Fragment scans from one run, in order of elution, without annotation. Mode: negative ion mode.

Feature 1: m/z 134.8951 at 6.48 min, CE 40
strong (>30%): 134.895
medium (5-30%): 99.926
weak (<5%): 89.870

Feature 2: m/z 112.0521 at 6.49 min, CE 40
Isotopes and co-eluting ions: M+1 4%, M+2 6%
strong (>30%): 112.052
weak (<5%): 54.182 61.523 73.071

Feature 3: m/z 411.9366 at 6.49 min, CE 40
strong (>30%): 59.014 235.974
medium (5-30%): 105.945 293.807 360.153

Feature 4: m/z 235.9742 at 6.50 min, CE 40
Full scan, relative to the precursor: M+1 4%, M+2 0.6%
strong (>30%): 59.014
medium (5-30%): 191.985
weak (<5%): 235.974

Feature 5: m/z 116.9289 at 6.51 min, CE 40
strong (>30%): 99.926 116.929
weak (<5%): 100.926

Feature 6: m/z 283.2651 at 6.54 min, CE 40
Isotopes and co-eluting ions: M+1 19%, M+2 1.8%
strong (>30%): 283.265
weak (<5%): 283.173 283.302 283.337

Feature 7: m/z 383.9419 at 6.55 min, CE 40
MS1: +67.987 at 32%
strong (>30%): 59.014 235.974
medium (5-30%): 65.891 172.943 230.065

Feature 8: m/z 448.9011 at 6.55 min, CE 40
strong (>30%): 117.427 179.341 199.188 302.285 336.321

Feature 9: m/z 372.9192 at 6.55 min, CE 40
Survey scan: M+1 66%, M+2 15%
strong (>30%): 59.014
medium (5-30%): 56.732 57.698 66.812 120.505 129.903 254.017

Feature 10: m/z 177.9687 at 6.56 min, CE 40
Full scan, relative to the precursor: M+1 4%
strong (>30%): 59.014

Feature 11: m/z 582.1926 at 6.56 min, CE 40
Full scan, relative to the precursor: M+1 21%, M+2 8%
strong (>30%): 74.108 99.057 101.134 218.269 283.013 304.060 329.123

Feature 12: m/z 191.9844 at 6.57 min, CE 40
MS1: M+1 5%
strong (>30%): 59.014
medium (5-30%): 107.927

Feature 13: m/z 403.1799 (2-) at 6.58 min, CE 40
strong (>30%): 56.160 85.206 113.192 120.984 127.052 149.122 274.061 274.576 289.634 534.589

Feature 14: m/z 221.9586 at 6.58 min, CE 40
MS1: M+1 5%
strong (>30%): 59.014 177.969
medium (5-30%): 52.086 56.263 63.841 66.279 74.199 83.695 105.005 163.351

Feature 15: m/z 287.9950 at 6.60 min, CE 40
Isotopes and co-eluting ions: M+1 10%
strong (>30%): 59.014
medium (5-30%): 209.848 253.620

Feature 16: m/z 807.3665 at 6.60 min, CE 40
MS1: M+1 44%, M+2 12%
strong (>30%): 77.563 143.123 163.170 189.566 190.411 368.816

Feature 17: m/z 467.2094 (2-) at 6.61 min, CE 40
strong (>30%): 114.175 213.608 269.210 545.126 562.327 926.672

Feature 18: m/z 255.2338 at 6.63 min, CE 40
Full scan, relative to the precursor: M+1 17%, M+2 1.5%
strong (>30%): 255.234
weak (<5%): 172.951

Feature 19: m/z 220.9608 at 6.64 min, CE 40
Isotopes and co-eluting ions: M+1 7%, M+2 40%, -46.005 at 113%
strong (>30%): 59.014 66.059 101.130 122.115 202.774

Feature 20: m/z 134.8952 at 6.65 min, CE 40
strong (>30%): 134.895
medium (5-30%): 99.926
weak (<5%): 56.941 106.082

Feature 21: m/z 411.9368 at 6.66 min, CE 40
strong (>30%): 59.014 235.976
medium (5-30%): 76.945 88.975 106.022 116.903 156.125 174.794 249.849 302.302

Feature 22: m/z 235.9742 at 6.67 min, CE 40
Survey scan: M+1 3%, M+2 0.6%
strong (>30%): 59.014
medium (5-30%): 191.985
weak (<5%): 235.974

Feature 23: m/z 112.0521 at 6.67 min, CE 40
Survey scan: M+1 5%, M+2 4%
strong (>30%): 112.052
weak (<5%): 50.762 66.271 68.573 76.716

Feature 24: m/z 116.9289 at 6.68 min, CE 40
strong (>30%): 99.926 116.929
medium (5-30%): 100.926

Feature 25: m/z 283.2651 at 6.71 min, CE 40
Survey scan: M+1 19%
strong (>30%): 283.265
weak (<5%): 227.911

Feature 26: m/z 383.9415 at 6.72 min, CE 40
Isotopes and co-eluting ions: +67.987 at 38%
strong (>30%): 59.014 69.236 77.659 81.142 105.126 114.177 235.974 314.608
medium (5-30%): 64.761 93.808

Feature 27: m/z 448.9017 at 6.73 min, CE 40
strong (>30%): 62.558 81.297 88.017 104.821 218.563 265.249 410.790 429.641

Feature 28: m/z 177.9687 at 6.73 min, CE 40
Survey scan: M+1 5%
strong (>30%): 59.014
weak (<5%): 90.924

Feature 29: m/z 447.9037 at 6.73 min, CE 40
strong (>30%): 112.639 147.056 285.549 306.781

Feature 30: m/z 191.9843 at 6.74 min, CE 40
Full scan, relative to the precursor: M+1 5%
strong (>30%): 59.014
medium (5-30%): 107.927

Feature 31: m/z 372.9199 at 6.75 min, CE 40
strong (>30%): 59.014 302.279
medium (5-30%): 50.315 78.557 86.165 90.209 101.053 103.499 130.247 204.410

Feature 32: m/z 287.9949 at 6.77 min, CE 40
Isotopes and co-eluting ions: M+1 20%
strong (>30%): 59.014
medium (5-30%): 51.197 51.759 59.755 69.608 101.128 115.298 121.714 170.000 177.760

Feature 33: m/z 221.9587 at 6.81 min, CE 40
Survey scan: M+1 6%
strong (>30%): 59.014 177.968
medium (5-30%): 63.784 90.216 94.938 109.706

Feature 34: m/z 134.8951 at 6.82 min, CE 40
strong (>30%): 134.895
medium (5-30%): 99.926
weak (<5%): 93.035

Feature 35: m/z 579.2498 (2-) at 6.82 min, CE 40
strong (>30%): 96.743 99.445 99.886 242.152 361.587 496.550 579.255 759.245

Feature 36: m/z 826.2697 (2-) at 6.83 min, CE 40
strong (>30%): 150.084 175.699 322.133 417.544 515.161 772.783 950.229 1092.257 1251.039 1337.260

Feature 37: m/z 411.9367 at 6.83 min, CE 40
strong (>30%): 59.014 235.974
medium (5-30%): 99.926 149.113 191.984 202.965 234.978 268.156

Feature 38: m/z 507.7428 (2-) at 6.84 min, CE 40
strong (>30%): 71.872 81.089 99.036 212.900 224.438 234.188 244.213 302.286 845.931

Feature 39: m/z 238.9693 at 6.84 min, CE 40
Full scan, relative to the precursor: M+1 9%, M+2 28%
strong (>30%): 59.014 116.929
medium (5-30%): 142.926 176.896 194.907 220.902
weak (<5%): 211.946

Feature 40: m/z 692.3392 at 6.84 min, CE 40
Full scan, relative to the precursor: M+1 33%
strong (>30%): 64.702 85.606 197.951 198.463 295.342 692.338

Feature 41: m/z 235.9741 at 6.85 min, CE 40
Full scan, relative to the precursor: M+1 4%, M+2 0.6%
strong (>30%): 59.014
medium (5-30%): 191.985 235.974

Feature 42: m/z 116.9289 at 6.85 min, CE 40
strong (>30%): 99.926 116.929
medium (5-30%): 100.926

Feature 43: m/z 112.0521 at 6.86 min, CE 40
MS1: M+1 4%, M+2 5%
strong (>30%): 112.052
weak (<5%): 60.112 65.048 69.655

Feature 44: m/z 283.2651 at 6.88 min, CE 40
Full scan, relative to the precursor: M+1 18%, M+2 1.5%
strong (>30%): 283.265
weak (<5%): 148.898

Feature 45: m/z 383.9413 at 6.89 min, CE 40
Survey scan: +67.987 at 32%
strong (>30%): 59.014 302.300 341.101
medium (5-30%): 304.248

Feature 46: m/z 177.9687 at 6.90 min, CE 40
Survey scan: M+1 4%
strong (>30%): 59.014

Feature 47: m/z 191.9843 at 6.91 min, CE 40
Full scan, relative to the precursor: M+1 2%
strong (>30%): 59.014
medium (5-30%): 107.927

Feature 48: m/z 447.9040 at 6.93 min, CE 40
strong (>30%): 56.708 63.246 71.442 72.363 75.092 103.423 145.569 150.877 171.735 192.570

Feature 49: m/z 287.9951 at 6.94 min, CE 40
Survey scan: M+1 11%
strong (>30%): 59.014
medium (5-30%): 57.582 63.671 74.650 104.263 127.530 136.697 152.661 190.448 209.443

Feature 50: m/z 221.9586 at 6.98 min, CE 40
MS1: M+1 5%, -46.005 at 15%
strong (>30%): 59.014 177.969
medium (5-30%): 202.959 209.021

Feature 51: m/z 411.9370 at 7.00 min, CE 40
strong (>30%): 59.014 235.975
medium (5-30%): 172.939 234.976 280.162 299.024 302.294 352.883

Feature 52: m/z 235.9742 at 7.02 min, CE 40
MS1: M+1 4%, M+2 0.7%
strong (>30%): 59.014
medium (5-30%): 191.984
weak (<5%): 235.974

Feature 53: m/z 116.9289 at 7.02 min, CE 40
strong (>30%): 99.926 116.929
medium (5-30%): 100.926

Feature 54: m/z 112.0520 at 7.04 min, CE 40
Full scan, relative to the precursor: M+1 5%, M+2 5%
strong (>30%): 112.052
weak (<5%): 72.776

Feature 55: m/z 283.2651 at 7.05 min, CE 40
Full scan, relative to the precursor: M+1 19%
strong (>30%): 283.265
weak (<5%): 116.930

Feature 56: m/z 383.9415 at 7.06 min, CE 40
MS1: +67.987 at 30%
strong (>30%): 59.014 61.949 70.035 97.870 124.948 126.877 133.032 213.052 235.974 251.015

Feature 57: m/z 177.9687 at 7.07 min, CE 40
strong (>30%): 59.014

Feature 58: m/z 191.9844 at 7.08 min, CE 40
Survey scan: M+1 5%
strong (>30%): 59.014
weak (<5%): 107.927

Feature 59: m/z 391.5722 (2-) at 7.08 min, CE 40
strong (>30%): 72.667 78.959 96.970 175.380 255.091 262.971 295.162 518.191 588.309
medium (5-30%): 266.795

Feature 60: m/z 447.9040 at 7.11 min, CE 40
strong (>30%): 56.403 59.693 74.233 76.751 150.598 197.544

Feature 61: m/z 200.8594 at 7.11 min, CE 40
strong (>30%): 59.014 99.926 200.860

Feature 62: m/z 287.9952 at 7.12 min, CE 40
strong (>30%): 59.014
medium (5-30%): 52.103 55.835 60.050 62.767 63.414 197.140

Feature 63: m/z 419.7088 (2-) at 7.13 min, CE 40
strong (>30%): 62.425 67.230 87.505 96.009 101.747 182.199 226.120 257.375 283.602 522.831

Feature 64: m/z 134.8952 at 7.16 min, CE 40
strong (>30%): 134.895
weak (<5%): 62.959 67.070 99.926 102.064

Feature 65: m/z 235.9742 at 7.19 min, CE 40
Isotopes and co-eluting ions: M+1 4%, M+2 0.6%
strong (>30%): 59.014
medium (5-30%): 191.984
weak (<5%): 235.974

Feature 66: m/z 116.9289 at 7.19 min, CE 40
strong (>30%): 99.926 116.929
medium (5-30%): 100.926

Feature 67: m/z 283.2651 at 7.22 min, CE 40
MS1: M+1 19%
strong (>30%): 283.265
weak (<5%): 283.191

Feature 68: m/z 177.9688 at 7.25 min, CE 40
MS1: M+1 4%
strong (>30%): 59.014
weak (<5%): 151.954

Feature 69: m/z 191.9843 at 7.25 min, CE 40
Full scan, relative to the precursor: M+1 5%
strong (>30%): 59.014
medium (5-30%): 107.927

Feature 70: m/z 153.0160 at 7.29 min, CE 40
strong (>30%): 133.010
medium (5-30%): 77.989 96.061 153.017

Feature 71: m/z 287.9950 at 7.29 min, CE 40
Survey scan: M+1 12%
strong (>30%): 59.014
medium (5-30%): 64.036 125.856 161.952

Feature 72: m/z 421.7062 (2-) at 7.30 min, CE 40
strong (>30%): 69.966 95.461 114.175 115.052 119.304 269.043 310.645 449.308 636.240 781.848

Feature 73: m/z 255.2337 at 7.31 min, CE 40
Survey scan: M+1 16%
strong (>30%): 255.234
weak (<5%): 63.808

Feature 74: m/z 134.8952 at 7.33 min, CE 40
strong (>30%): 134.895
medium (5-30%): 99.926
weak (<5%): 77.926

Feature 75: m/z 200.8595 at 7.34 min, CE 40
strong (>30%): 59.014 99.926 200.860

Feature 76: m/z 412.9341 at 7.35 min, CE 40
strong (>30%): 59.014 302.293
medium (5-30%): 99.065 99.927 198.149 206.153 254.891

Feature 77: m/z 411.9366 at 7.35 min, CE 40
strong (>30%): 59.014 235.975
medium (5-30%): 60.974 165.094 201.167 233.869 342.986

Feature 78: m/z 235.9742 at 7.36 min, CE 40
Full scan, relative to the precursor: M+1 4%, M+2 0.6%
strong (>30%): 59.014
medium (5-30%): 191.985
weak (<5%): 235.974

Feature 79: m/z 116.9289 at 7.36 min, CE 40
strong (>30%): 99.926 116.929
medium (5-30%): 100.926

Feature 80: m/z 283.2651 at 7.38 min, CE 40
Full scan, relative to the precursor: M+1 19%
strong (>30%): 283.265
weak (<5%): 116.929

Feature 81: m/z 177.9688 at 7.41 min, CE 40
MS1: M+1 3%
strong (>30%): 59.014
weak (<5%): 90.924

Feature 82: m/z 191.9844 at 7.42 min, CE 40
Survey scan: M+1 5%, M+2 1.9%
strong (>30%): 59.014
medium (5-30%): 107.927

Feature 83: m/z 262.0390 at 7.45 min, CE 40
strong (>30%): 86.991 90.345 114.180 130.017 131.014 233.438

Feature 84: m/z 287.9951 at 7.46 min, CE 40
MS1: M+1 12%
strong (>30%): 59.014
medium (5-30%): 79.113 84.989 88.568 99.252 161.471 197.709

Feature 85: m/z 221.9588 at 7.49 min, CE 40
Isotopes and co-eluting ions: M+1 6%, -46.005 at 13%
strong (>30%): 59.014 177.970
medium (5-30%): 55.783 133.639 135.376 160.239

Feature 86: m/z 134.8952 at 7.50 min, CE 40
strong (>30%): 134.895
medium (5-30%): 99.926
weak (<5%): 71.885 94.990

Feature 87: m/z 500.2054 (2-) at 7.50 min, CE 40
strong (>30%): 90.607 96.009 114.287 128.035 942.735 976.554

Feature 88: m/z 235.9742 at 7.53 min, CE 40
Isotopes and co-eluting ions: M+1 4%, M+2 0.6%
strong (>30%): 59.014
medium (5-30%): 191.985
weak (<5%): 235.974

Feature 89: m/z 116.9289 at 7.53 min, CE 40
strong (>30%): 99.926 116.929
medium (5-30%): 100.926

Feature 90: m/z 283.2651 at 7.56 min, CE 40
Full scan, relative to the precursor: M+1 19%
strong (>30%): 283.265
weak (<5%): 70.816

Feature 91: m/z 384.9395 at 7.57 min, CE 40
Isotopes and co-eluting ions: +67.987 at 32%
strong (>30%): 59.014
medium (5-30%): 73.068 80.965 105.099 115.061 302.278 361.064

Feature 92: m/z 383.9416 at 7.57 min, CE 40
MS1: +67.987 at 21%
strong (>30%): 59.014 207.980
medium (5-30%): 235.976 299.941 305.080

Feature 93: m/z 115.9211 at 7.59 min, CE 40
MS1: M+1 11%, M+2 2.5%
strong (>30%): 99.926 115.921

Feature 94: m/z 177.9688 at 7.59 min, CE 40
strong (>30%): 59.014

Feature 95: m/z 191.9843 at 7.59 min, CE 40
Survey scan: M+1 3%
strong (>30%): 59.014
medium (5-30%): 107.927

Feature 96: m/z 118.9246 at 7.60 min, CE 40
strong (>30%): 118.925
medium (5-30%): 101.924
weak (<5%): 80.965 91.064 99.926 101.931

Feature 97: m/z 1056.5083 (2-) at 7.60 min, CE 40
strong (>30%): 302.276 302.316 1046.994 1047.500 1047.998 1056.497
medium (5-30%): 159.182 487.738 505.487 731.474

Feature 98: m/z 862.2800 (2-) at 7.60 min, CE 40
strong (>30%): 122.274 172.103 202.554 352.830 367.693 620.332 718.027 1025.318

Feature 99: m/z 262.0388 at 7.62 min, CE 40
strong (>30%): 130.018 131.014 139.165
medium (5-30%): 68.092

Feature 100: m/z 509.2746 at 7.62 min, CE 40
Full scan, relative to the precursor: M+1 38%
strong (>30%): 94.390 96.781 118.311 125.190 428.134

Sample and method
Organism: Mus musculus
Instrument: Thermo Q Exactive HF hybrid Orbitrap
Preparation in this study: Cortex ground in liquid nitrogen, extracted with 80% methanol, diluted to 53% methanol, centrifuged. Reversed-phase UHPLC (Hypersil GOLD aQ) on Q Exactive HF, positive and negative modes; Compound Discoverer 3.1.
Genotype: Shank3b knockout
Material: anterior cingulate cortex
Sample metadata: treatment: KO; chromatography: Reversed phase; Thermo Hypersil GOLD aQ (100 x 2.1mm,1.9um); sample source: Anterior Cingulate Cortex
Project: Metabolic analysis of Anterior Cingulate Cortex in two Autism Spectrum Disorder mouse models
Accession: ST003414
